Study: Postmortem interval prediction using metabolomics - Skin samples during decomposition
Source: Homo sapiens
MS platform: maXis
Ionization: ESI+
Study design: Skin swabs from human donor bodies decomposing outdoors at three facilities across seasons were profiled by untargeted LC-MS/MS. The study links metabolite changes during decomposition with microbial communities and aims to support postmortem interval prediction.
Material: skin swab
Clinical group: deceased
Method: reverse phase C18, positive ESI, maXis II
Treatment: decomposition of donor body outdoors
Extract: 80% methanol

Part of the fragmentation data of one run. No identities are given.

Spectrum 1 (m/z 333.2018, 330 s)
93.072 2
105.032 4
149.061 43
150.066 5
297.199 6
297.248 2
317.214 2
331.182 5
333.201 100

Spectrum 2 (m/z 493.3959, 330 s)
119.083 2
165.096 1
165.136 2
189.118 1
193.133 24
194.141 2
211.142 22
212.148 2
291.196 2
293.211 1
306.199 1
324.213 2
490.312 2
490.350 2
491.290 3
491.340 4
491.374 3
493.396 100

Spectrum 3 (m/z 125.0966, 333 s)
107.085 22
125.096 100

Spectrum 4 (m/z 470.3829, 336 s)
95.083 3
99.081 3
115.111 3
142.114 5
155.108 2
188.093 2
188.128 21
189.130 3
261.109 3
278.215 2
293.212 4
310.275 3
356.241 3
356.280 10
433.246 2
468.311 5
468.350 6
470.382 100

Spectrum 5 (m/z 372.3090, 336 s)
83.048 3
85.023 5
136.123 3
163.083 3
174.128 3
199.095 3
213.149 6
215.141 3
245.217 3
255.192 3
261.228 3
263.230 4
279.237 5
313.223 6
314.235 3
337.269 4
355.249 3
372.308 100

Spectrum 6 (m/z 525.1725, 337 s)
111.089 14
169.137 19
195.101 17
234.149 15
242.133 14
277.214 26
293.210 17
295.226 34
317.167 14
320.206 15
335.228 15
490.366 14
509.375 14
522.343 25
523.274 21
523.352 37
523.375 35
525.169 100

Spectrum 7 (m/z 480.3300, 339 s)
147.109 10
172.136 12
189.108 14
277.216 9
290.181 13
291.192 14
293.206 13
295.227 31
306.211 14
338.219 14
356.240 52
461.274 10
462.316 34
463.299 11
464.332 18
478.310 36
478.373 17
480.333 100

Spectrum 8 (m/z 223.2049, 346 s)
93.071 17
95.043 11
108.086 20
125.095 9
150.024 10
154.115 8
163.110 17
168.137 13
177.168 13
205.178 11
207.141 7
223.201 100

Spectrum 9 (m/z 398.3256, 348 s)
85.028 7
86.030 4
95.088 5
100.079 4
155.125 3
161.102 3
163.078 3
177.164 3
189.112 3
210.188 3
211.126 5
238.223 4
303.230 3
339.231 4
381.307 4
382.302 7
396.274 12
398.326 100

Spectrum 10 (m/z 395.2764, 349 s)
85.032 4
91.043 2
99.070 2
114.124 2
147.120 2
155.118 2
163.145 2
165.056 2
186.140 2
207.135 2
261.225 3
279.231 2
280.262 2
292.203 2
318.130 2
359.256 2
393.257 3
395.276 100

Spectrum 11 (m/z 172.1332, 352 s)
93.071 30
109.096 28
110.113 31
144.142 27
155.096 28
172.135 100

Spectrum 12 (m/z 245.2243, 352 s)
162.148 21
163.148 23
180.169 25
184.174 53
189.105 4
190.101 21
190.186 24
191.177 16
228.151 19
229.074 16
245.226 100

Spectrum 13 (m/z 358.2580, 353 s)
102.060 46
125.093 28
130.050 94
148.058 100
161.130 28
167.106 31
167.146 26
201.143 33
293.253 67
294.247 26
295.222 41
296.251 41
339.257 29
340.192 28
340.227 44
356.253 29
356.283 28
358.254 51

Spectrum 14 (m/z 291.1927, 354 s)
105.071 2
111.071 1
145.097 1
147.118 1
159.113 2
161.130 2
165.126 2
175.141 2
177.098 1
177.132 1
178.069 1
185.089 1
210.119 1
269.124 1
274.069 1
275.195 3
289.178 1
291.191 100

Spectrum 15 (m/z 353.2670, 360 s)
109.100 6
119.081 6
123.117 8
137.136 5
141.124 11
169.158 16
183.134 36
184.137 8
245.226 5
251.231 22
252.199 5
252.240 7
261.215 6
263.235 8
277.219 10
305.213 4
351.270 5
353.268 100

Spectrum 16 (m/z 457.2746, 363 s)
97.106 8
107.086 10
125.091 8
173.132 8
175.110 8
182.120 9
200.125 9
224.135 15
240.109 8
277.215 10
287.173 8
295.222 13
340.217 14
341.212 9
370.257 8
455.186 10
455.300 13
457.272 100

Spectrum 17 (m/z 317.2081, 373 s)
93.048 1
99.050 1
105.029 3
121.100 2
125.161 1
149.005 2
149.060 16
150.061 3
191.177 1
210.091 1
230.090 1
237.117 1
245.221 1
281.247 1
297.241 2
301.218 1
315.246 1
317.206 100

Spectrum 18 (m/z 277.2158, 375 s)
93.064 12
105.063 9
107.091 8
110.110 8
113.110 7
121.104 8
127.073 12
151.141 9
161.136 12
171.118 9
173.131 8
179.111 13
208.141 7
221.153 7
241.186 11
243.199 8
261.226 14
277.213 100

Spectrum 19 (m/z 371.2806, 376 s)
95.084 8
119.077 7
233.225 9
252.105 11
263.223 8
279.228 13
281.244 16
283.248 11
295.222 8
299.257 31
336.189 8
353.225 16
353.273 45
354.267 19
355.219 9
355.282 100
356.266 10
369.263 10

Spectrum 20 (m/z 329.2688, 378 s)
91.058 14
95.085 28
100.075 100
100.110 10
101.080 12
118.089 13
131.087 12
173.117 27
189.110 15
263.231 15
279.233 27
280.232 18
297.237 12
310.235 11
310.265 18
311.231 11
327.238 10
327.275 10

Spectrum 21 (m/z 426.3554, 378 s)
85.030 6
97.062 1
102.054 2
130.052 4
144.099 2
167.141 2
189.114 2
197.118 2
255.162 1
265.247 1
279.237 2
408.276 2
409.296 2
424.177 4
424.251 2
424.303 2
424.326 2
426.357 100

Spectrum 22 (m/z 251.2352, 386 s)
95.066 5
95.085 8
96.089 6
97.103 4
135.101 10
145.097 5
149.101 3
153.109 3
153.128 6
154.127 6
177.167 4
215.126 3
225.201 7
233.226 6
235.211 9
251.233 100

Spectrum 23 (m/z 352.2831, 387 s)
95.089 21
99.078 23
149.130 17
151.103 32
163.095 19
167.098 19
167.125 25
181.098 19
189.096 20
212.138 17
275.165 18
279.219 23
286.211 18
304.226 18
333.274 18
334.279 27
337.171 18
352.279 100

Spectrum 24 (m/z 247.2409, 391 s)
91.056 7
95.064 10
95.086 9
122.109 8
123.115 7
149.128 16
163.131 5
177.138 6
177.153 5
181.122 5
190.106 10
191.077 8
192.137 7
219.211 6
229.146 7
247.238 100

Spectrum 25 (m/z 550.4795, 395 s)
95.086 7
169.122 16
177.117 8
209.156 6
221.118 6
222.112 6
223.169 7
254.246 31
255.250 6
261.222 12
279.181 12
279.231 100
280.232 36
295.220 6
297.242 51
298.247 6
299.227 8
548.373 6

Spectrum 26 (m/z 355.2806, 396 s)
95.089 4
100.077 4
121.096 4
141.122 4
169.114 5
169.157 5
183.134 8
195.142 5
219.202 3
251.240 5
263.232 4
279.224 18
280.234 6
337.201 6
337.270 55
338.280 13
353.263 4
355.280 100

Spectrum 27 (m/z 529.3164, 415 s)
95.067 1
135.121 1
141.095 1
173.125 1
177.117 1
252.124 1
327.199 1
337.274 1
509.367 1
509.403 1
511.365 1
511.403 1
526.335 1
526.424 4
527.277 1
527.384 1
527.420 2
529.310 100

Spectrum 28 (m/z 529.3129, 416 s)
107.084 8
187.130 10
213.112 17
214.118 10
233.086 7
253.107 9
259.163 8
313.275 11
494.315 7
494.349 9
509.346 13
509.404 9
511.359 16
526.336 8
526.389 10
527.364 7
527.423 9
529.310 100

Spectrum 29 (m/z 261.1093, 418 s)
91.007 100
91.049 87
149.114 61
161.136 53
186.150 44
201.108 85
207.017 44
219.132 39
242.207 89
258.785 45

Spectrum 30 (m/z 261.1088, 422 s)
123.083 66
135.111 68
141.976 27
163.148 51
166.030 20
218.142 54
219.137 58
245.226 100
259.158 84
